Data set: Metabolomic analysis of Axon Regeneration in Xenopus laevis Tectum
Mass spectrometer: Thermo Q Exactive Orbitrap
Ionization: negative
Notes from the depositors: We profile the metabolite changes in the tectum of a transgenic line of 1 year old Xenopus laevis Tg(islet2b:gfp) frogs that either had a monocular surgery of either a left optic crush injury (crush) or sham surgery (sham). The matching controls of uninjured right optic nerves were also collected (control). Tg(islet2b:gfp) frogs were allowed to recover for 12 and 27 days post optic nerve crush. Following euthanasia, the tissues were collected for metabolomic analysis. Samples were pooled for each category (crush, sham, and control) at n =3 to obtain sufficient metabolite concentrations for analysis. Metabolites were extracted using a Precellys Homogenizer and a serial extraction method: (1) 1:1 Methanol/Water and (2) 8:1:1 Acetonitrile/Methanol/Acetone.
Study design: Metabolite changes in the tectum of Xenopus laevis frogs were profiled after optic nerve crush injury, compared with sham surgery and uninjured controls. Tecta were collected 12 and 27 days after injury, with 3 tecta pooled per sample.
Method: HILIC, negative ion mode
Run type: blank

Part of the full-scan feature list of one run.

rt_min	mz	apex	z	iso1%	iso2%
12.11	130.9556	2.1e3	-	-	-
12.11	88.0028	1.7e3	-	-	-
12.11	89.0232	1.6e3	-	-	-
12.11	178.9767	1.5e3	-	-	-
12.11	211.9731	1.2e3	-	-	-
12.11	312.9732	1.0e3	-	-	-
12.11	324.8736	9.3e2	-	-	-
12.11	398.9515	8.9e2	-	-	-
12.11	214.8797	8.8e2	-	-	-
12.11	191.9290	7.7e2	-	-	-
12.11	310.9313	7.0e2	-	-	-
12.11	174.8284	6.5e2	-	-	-
12.11	197.9627	5.9e2	-	-	-
12.11	127.8690	5.7e2	-	-	-
12.11	252.8741	4.0e2	-	-	-
12.13	789.5531	1.1e3	-	-	-
12.13	250.8844	1.1e3	-	-	-
12.13	191.9458	8.2e2	-	-	-
12.13	311.1691	7.4e2	-	-	-
12.13	161.8491	6.9e2	-	-	-
12.16	258.9848	5.6e2	-	-	-
12.19	170.8702	2.3e4	-	-	-
12.19	174.9555	1.7e4	-	-	-
12.19	172.8672	1.5e4	-	-	-
12.19	136.8610	8.3e3	-	-	-
12.19	164.9266	6.0e3	-	-	-
12.19	146.9378	5.6e3	-	-	-
12.19	212.9789	5.5e3	-	-	-
12.19	258.9162	4.9e3	-	-	-
12.19	182.8962	4.7e3	-	-	-
12.19	188.8971	4.5e3	-	-	-
12.19	189.9311	4.2e3	-	-	-
12.19	128.8771	3.7e3	-	-	-
12.19	136.9089	2.9e3	-	-	-
12.19	272.9320	2.7e3	-	-	-
12.19	169.8733	2.3e3	-	-	-
12.19	305.9636	2.0e3	-	-	-
12.19	128.9320	1.9e3	-	-	-
12.19	307.9610	1.8e3	-	-	-
12.19	182.0220	1.8e3	-	-	-
12.19	231.0709	1.6e3	-	-	-
12.19	391.1894	1.4e3	-	-	-
12.19	168.9886	1.3e3	-	-	-
12.19	224.8033	1.3e3	-	-	-
12.19	202.9485	1.2e3	-	-	-
12.19	114.0163	1.1e3	-	-	-
12.19	334.9026	1.1e3	-	-	-
12.19	117.0183	1.1e3	-	-	-
12.19	340.9195	1.1e3	-	-	-
12.19	246.1249	1.1e3	-	-	-
12.19	205.9468	1.0e3	-	-	-
12.19	220.9600	1.0e3	-	-	-
12.19	208.9307	9.4e2	-	-	-
12.19	187.1065	9.4e2	-	-	-
12.19	326.9039	9.1e2	-	-	-
12.19	152.9378	9.1e2	-	-	-
12.19	87.7275	8.7e2	-	-	-
12.19	192.0509	8.5e2	-	-	-
12.19	120.9268	8.4e2	-	-	-
12.19	141.8671	8.0e2	-	-	-
12.19	270.9752	7.0e2	-	-	-
12.19	246.9304	6.9e2	-	-	-
12.19	108.9008	6.8e2	-	-	-
12.19	422.2306	6.7e2	-	-	-
12.19	148.9489	6.3e2	-	-	-
12.19	346.9380	5.6e2	-	-	-
12.19	195.8052	5.5e2	-	-	-
12.22	107.9927	8.3e3	-	-	-
12.22	135.9700	5.9e3	-	-	-
12.22	219.0967	4.3e3	-	-	-
12.22	194.9882	4.0e3	-	-	-
12.22	344.9793	3.4e3	-	-	-
12.22	157.8718	3.1e3	-	-	-
12.22	248.8872	2.9e3	-	-	-
12.22	144.9909	2.8e3	-	-	-
12.22	188.9326	1.5e3	-	-	-
12.22	75.0075	1.3e3	-	-	-
12.22	362.9701	1.2e3	-	-	-
12.22	260.1407	1.0e3	-	-	-
12.22	181.8993	9.8e2	-	-	-
12.22	247.8903	8.4e2	-	-	-
12.22	215.8683	7.8e2	-	-	-
12.22	87.7240	7.1e2	-	-	-
12.22	316.8750	6.4e2	-	-	-
12.22	159.9936	6.0e2	-	-	-
12.22	84.9571	5.8e2	-	-	-
12.25	92.0058	2.1e4	-	-	-
12.25	82.9707	1.9e4	-	-	-
12.25	102.9557	9.5e3	-	-	-
12.25	262.9030	2.0e3	-	-	-
12.25	96.9589	1.3e3	-	-	-
12.38	87.7292	8.3e2	-	-	-
12.38	345.1835	4.2e2	-	-	-
12.40	258.0467	2.0e4	-	-	-
12.40	92.0058	1.4e4	-	-	-
12.40	174.9555	8.9e3	-	-	-
12.40	119.0339	7.5e3	-	-	-
12.40	193.8150	7.1e3	-	-	-
12.40	93.0067	6.3e3	-	-	-
12.40	188.8970	4.2e3	-	-	-
